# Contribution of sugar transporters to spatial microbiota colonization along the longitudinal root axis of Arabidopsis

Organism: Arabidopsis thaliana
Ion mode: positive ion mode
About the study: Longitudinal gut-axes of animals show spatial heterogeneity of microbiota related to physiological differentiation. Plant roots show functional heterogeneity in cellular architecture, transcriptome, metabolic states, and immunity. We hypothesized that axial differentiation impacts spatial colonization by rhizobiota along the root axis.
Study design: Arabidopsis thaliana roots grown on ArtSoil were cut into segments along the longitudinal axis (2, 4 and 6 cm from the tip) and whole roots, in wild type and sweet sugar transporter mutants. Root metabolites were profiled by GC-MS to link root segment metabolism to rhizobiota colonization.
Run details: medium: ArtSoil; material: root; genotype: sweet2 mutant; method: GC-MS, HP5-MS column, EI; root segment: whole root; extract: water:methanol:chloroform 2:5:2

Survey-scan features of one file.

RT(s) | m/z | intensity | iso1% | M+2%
814 | 90.0 | 2.2e3 | - | -
814 | 160.0 | 1.9e3 | - | -
814 | 362.2 | 1.6e4 | 32 | 15
814 | 216.1 | 1.1e4 | - | -
814 | 244.1 | 1.1e4 | - | -
814 | 146.1 | 1.0e4 | - | -
814 | 72.1 | 9.9e3 | - | -
814 | 344.2 | 8.5e3 | - | -
814 | 272.1 | 8.1e3 | - | -
814 | 154.1 | 7.5e3 | - | -
814 | 140.0 | 7.4e3 | - | -
814 | 291.1 | 6.8e3 | - | -
814 | 231.1 | 6.5e3 | - | -
814 | 112.0 | 5.9e3 | - | -
814 | 221.0 | 5.9e3 | 25 | 19
814 | 144.0 | 5.6e3 | - | -
814 | 61.0 | 4.5e3 | 12 | -
814 | 102.0 | 4.2e3 | - | -
814 | 141.0 | 3.3e3 | - | -
814 | 213.1 | 3.3e3 | - | -
814 | 91.0 | 3.1e3 | - | -
814 | 167.0 | 3.1e3 | - | -
814 | 99.0 | 2.9e3 | - | -
814 | 200.0 | 2.8e3 | - | -
814 | 70.0 | 2.8e3 | - | -
814 | 346.1 | 2.7e3 | - | -
814 | 329.1 | 2.3e3 | - | -
814 | 212.1 | 2.1e3 | - | -
814 | 162.0 | 1.9e3 | - | -
814 | 186.0 | 1.9e3 | - | -
814 | 137.0 | 1.8e3 | - | -
814 | 93.0 | 1.8e3 | - | -
814 | 239.0 | 1.8e3 | - | -
814 | 258.1 | 8.0e3 | - | -
814 | 345.1 | 4.3e3 | - | -
814 | 243.1 | 7.5e3 | - | -
814 | 105.0 | 3.9e3 | - | -
814 | 119.0 | 3.3e3 | - | -
814 | 175.0 | 2.7e3 | - | -
814 | 215.1 | 2.6e3 | - | -
814 | 255.0 | 2.4e3 | - | -
814 | 81.0 | 2.0e3 | - | -
814 | 177.0 | 2.0e3 | - | -
814 | 233.1 | 9.7e3 | - | -
814 | 169.0 | 6.2e3 | - | -
814 | 143.0 | 5.9e3 | - | -
814 | 331.1 | 3.8e3 | - | -
814 | 318.1 | 3.3e3 | - | -
814 | 234.0 | 3.3e3 | 25 | 9
814 | 163.0 | 3.2e3 | - | -
814 | 135.0 | 3.2e3 | - | -
814 | 319.1 | 2.9e3 | - | -
814 | 317.1 | 2.8e3 | - | -
814 | 271.1 | 2.0e3 | - | -
814 | 169.9 | 1.8e3 | - | -
815 | 392.1 | 2.2e3 | - | -
815 | 252.9 | 3.7e3 | - | -
817 | 333.1 | 3.7e3 | 31 | 29
818 | 277.1 | 2.0e3 | - | -
818 | 204.1 | 6.3e3 | - | -
820 | 332.1 | 2.0e3 | - | -
821 | 317.1 | 5.2e3 | - | -
821 | 201.1 | 4.4e3 | - | -
821 | 104.0 | 3.1e3 | - | -
821 | 220.1 | 2.6e3 | - | -
821 | 193.0 | 2.1e3 | - | -
821 | 318.1 | 1.9e3 | - | -
821 | 221.0 | 1.0e4 | 25 | 9
821 | 251.0 | 6.7e3 | - | -
821 | 140.0 | 3.3e3 | - | -
821 | 97.0 | 2.6e3 | - | -
821 | 152.0 | 2.4e3 | - | -
821 | 257.1 | 1.1e4 | 28 | 17
821 | 188.1 | 8.7e3 | - | -
821 | 247.1 | 6.5e3 | 17 | 13
821 | 310.0 | 2.5e3 | 27 | 18
821 | 135.0 | 2.4e3 | - | -
821 | 359.1 | 2.0e3 | 34 | -
821 | 252.0 | 2.0e3 | - | -
822 | 253.0 | 2.2e3 | - | -
822 | 356.1 | 2.1e3 | - | -
824 | 174.0 | 2.2e3 | - | -
825 | 307.1 | 3.6e3 | - | -
825 | 277.1 | 2.7e3 | - | -
825 | 305.1 | 4.2e3 | 28 | -
825 | 205.1 | 4.2e3 | - | -
825 | 333.1 | 2.9e3 | 36 | 21
825 | 146.0 | 2.7e3 | - | -
828 | 309.1 | 2.9e3 | - | -
828 | 118.0 | 5.1e3 | - | -
828 | 280.1 | 3.8e3 | - | -
829 | 91.0 | 2.1e3 | - | -
829 | 121.0 | 3.5e3 | 15 | -
829 | 93.0 | 1.8e3 | - | -
830 | 214.0 | 5.2e3 | 20 | -
830 | 120.0 | 3.5e3 | - | -
830 | 116.1 | 3.4e3 | - | -
830 | 307.1 | 2.5e3 | 32 | -
831 | 128.1 | 1.5e4 | - | -
831 | 133.0 | 1.2e4 | - | -
831 | 172.1 | 6.2e3 | - | -
831 | 89.0 | 3.8e3 | - | -
831 | 156.0 | 3.2e3 | - | -
831 | 186.0 | 2.2e3 | - | -
831 | 68.0 | 2.2e3 | - | -
831 | 216.0 | 2.0e3 | - | -
831 | 228.0 | 1.8e3 | - | -
831 | 244.1 | 1.4e4 | 25 | 13
831 | 258.1 | 7.7e3 | - | -
831 | 191.0 | 4.3e3 | - | -
831 | 218.1 | 4.2e3 | - | -
831 | 219.0 | 3.0e3 | - | -
831 | 154.0 | 2.6e3 | - | -
831 | 82.0 | 2.5e3 | - | -
831 | 259.1 | 2.4e3 | - | -
831 | 346.1 | 2.3e3 | 38 | -
831 | 256.0 | 1.8e3 | - | -
831 | 392.2 | 1.5e4 | 32 | 15
831 | 302.1 | 1.0e4 | 25 | 17
831 | 276.1 | 6.0e3 | 26 | 13
831 | 129.0 | 4.9e3 | - | -
831 | 115.0 | 3.2e3 | - | -
831 | 451.2 | 1.8e3 | 44 | 28
831 | 227.1 | 2.5e3 | - | -
832 | 255.0 | 2.2e3 | - | -
832 | 189.0 | 2.9e3 | - | -
832 | 254.0 | 1.7e3 | - | -
833 | 282.0 | 2.0e3 | - | -
833 | 221.1 | 8.4e3 | 26 | 19
833 | 356.1 | 3.4e3 | - | -
833 | 342.0 | 2.6e3 | - | -
833 | 266.9 | 1.8e3 | - | -
833 | 429.1 | 1.5e4 | 42 | -
833 | 355.1 | 8.1e3 | - | -
833 | 341.0 | 6.2e3 | - | -
833 | 281.0 | 5.7e3 | - | -
834 | 431.1 | 4.9e3 | 38 | 16
834 | 400.9 | 2.6e3 | 44 | -
834 | 118.0 | 2.4e3 | - | -
835 | 102.0 | 2.0e3 | - | -
835 | 306.1 | 1.9e3 | - | -
835 | 246.1 | 7.0e3 | 24 | 15
835 | 270.0 | 4.7e3 | 31 | 14
835 | 318.1 | 1.8e3 | - | -
836 | 299.0 | 4.3e3 | 32 | 23
836 | 305.1 | 3.8e3 | - | -
836 | 357.1 | 3.5e3 | - | -
836 | 230.1 | 2.8e3 | - | -
836 | 255.0 | 2.5e3 | - | -
836 | 227.0 | 2.1e3 | - | -
836 | 360.1 | 1.9e3 | - | -
836 | 140.0 | 1.7e3 | - | -
837 | 392.1 | 2.3e3 | - | -
837 | 370.1 | 1.9e3 | 30 | 20
837 | 193.0 | 3.8e3 | 19 | -
838 | 343.1 | 2.0e3 | - | -
838 | 156.0 | 2.7e3 | - | -
838 | 142.1 | 4.4e3 | - | -
838 | 174.1 | 2.8e3 | - | -
840 | 256.1 | 2.8e3 | - | -
840 | 157.0 | 4.9e3 | - | -
840 | 292.1 | 3.9e3 | - | -
840 | 216.0 | 1.7e3 | - | -
840 | 117.0 | 9.9e3 | 16 | 26
840 | 333.1 | 8.6e3 | - | -
840 | 115.0 | 6.4e3 | - | -
840 | 72.1 | 6.3e3 | - | -
840 | 189.0 | 4.9e3 | - | -
840 | 116.0 | 4.3e3 | - | -
840 | 163.1 | 3.6e3 | - | -
840 | 245.0 | 3.5e3 | - | -
840 | 320.1 | 2.8e3 | - | -
840 | 135.0 | 2.3e3 | - | -
840 | 335.0 | 2.0e3 | 32 | -
841 | 217.1 | 1.5e4 | - | -
841 | 231.1 | 1.4e4 | 23 | 16
841 | 67.0 | 8.7e3 | - | -
841 | 229.1 | 8.3e3 | - | -
841 | 303.1 | 8.0e3 | 31 | -
841 | 319.1 | 7.5e3 | - | -
841 | 143.0 | 7.1e3 | - | -
841 | 215.0 | 5.9e3 | - | -
841 | 190.0 | 4.0e3 | - | -
841 | 334.1 | 3.4e3 | - | -
841 | 99.0 | 3.3e3 | - | -
841 | 141.0 | 3.2e3 | - | -
841 | 219.1 | 3.2e3 | - | -
841 | 111.0 | 3.0e3 | - | -
841 | 171.0 | 3.0e3 | - | -
841 | 201.0 | 2.8e3 | - | -
841 | 244.1 | 2.5e3 | - | -
841 | 169.0 | 2.4e3 | - | -
841 | 97.0 | 2.2e3 | - | -
841 | 145.0 | 2.1e3 | - | -
841 | 437.2 | 2.1e3 | 43 | 25
841 | 159.0 | 1.7e3 | - | -
841 | 285.0 | 9.8e3 | 25 | 23
841 | 301.1 | 7.2e3 | 31 | -
841 | 207.0 | 6.2e3 | - | -
841 | 218.0 | 4.3e3 | - | -
